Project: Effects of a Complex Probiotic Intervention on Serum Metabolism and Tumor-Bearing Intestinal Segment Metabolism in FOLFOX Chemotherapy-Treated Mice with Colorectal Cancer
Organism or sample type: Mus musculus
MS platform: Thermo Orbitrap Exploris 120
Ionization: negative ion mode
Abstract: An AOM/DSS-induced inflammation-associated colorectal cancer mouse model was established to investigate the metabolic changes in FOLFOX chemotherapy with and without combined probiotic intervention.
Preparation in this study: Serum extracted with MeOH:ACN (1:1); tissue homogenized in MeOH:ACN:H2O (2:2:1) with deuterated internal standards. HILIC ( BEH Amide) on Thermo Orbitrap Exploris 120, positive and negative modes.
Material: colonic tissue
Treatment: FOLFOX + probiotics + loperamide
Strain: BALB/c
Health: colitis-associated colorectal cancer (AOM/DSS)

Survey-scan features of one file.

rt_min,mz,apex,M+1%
3.83,273.037,8.0e5,-
3.83,214.033,5.7e5,-
3.83,233.077,3.8e5,-
3.83,300.048,1.6e5,-
3.83,289.017,1.5e5,-
3.85,217.991,5.9e5,-
3.85,318.017,4.8e5,-
3.85,214.020,2.0e5,-
3.85,247.970,1.5e5,-
3.85,415.993,1.5e5,-
3.85,400.020,1.4e5,-
3.86,333.991,3.3e5,-
3.86,160.061,2.5e5,-
3.86,318.058,1.7e5,-
3.86,256.129,1.7e5,-
3.87,300.084,4.9e5,-
3.87,226.048,4.6e5,-
3.87,359.167,2.0e5,-
3.88,306.075,8.3e5,-
3.88,217.082,6.8e5,-
3.88,264.108,3.1e5,-
3.88,386.032,1.9e5,-
3.88,305.022,1.9e5,-
3.88,244.007,1.5e5,-
3.88,501.074,1.5e5,-
3.89,201.025,1.0e6,12
3.89,428.058,4.5e5,13
3.89,223.019,2.8e5,-
3.89,299.005,1.8e5,-
3.89,328.057,1.8e5,-
3.90,198.017,9.2e5,-
3.90,236.004,3.4e5,-
3.90,219.999,2.6e5,-
3.90,262.954,1.9e5,-
3.90,240.870,1.7e5,-
3.90,238.869,1.5e5,-
3.91,233.077,6.5e5,10
3.91,243.098,4.4e5,-
3.91,308.055,3.8e5,-
3.93,280.019,9.0e5,6
3.93,274.103,7.7e5,-
3.93,296.037,3.1e5,-
3.93,283.104,2.5e5,-
3.93,295.993,2.3e5,-
3.93,321.129,2.1e5,-
3.93,302.001,1.7e5,-
3.93,272.088,1.6e5,-
3.93,413.057,1.6e5,-
3.93,377.997,1.5e5,-
3.93,343.015,1.5e5,-
3.93,362.022,1.5e5,-
3.94,219.061,1.2e6,-
3.94,260.088,6.7e5,11
3.94,202.035,5.0e5,-
3.94,405.030,3.1e5,-
3.94,308.998,2.5e5,-
3.94,427.013,1.7e5,-
3.94,211.001,1.6e5,-
3.94,239.114,1.6e5,-
3.95,399.045,1.4e6,-
3.95,307.114,7.8e5,12
3.95,353.076,7.6e5,-
3.95,320.055,1.9e5,-
3.95,375.058,1.5e5,-
3.96,254.014,1.7e6,-
3.96,321.086,1.5e6,11
3.96,235.953,7.4e5,-
3.96,96.969,3.9e5,-
3.96,143.991,3.4e5,-
3.96,343.068,3.0e5,-
3.96,225.049,2.4e5,-
3.96,172.957,2.1e5,-
3.96,277.999,2.0e5,-
3.96,560.139,2.0e5,-
3.96,185.056,1.9e5,-
3.96,173.965,1.7e5,-
3.96,101.980,1.5e5,-
3.96,154.947,1.5e5,-
3.96,339.009,1.4e5,-
3.97,257.006,1.5e6,-
3.97,203.067,1.4e6,-
3.97,217.002,8.1e5,-
3.97,132.995,2.6e5,-
3.98,191.019,1.7e6,-
3.98,210.972,1.1e6,-
3.98,270.938,8.7e5,-
3.98,282.974,4.2e5,-
3.98,171.006,4.0e5,-
3.98,419.053,2.6e5,-
3.98,130.014,1.9e5,-
3.98,174.004,1.4e5,-
3.99,420.994,3.5e5,-
3.99,474.921,1.5e5,-
4.01,97.959,1.1e6,-
4.01,294.889,3.2e5,-
4.01,198.927,3.0e5,-
4.01,275.020,2.8e5,-
4.01,179.882,2.7e5,-
4.01,276.875,2.6e5,-
4.01,175.936,2.5e5,-
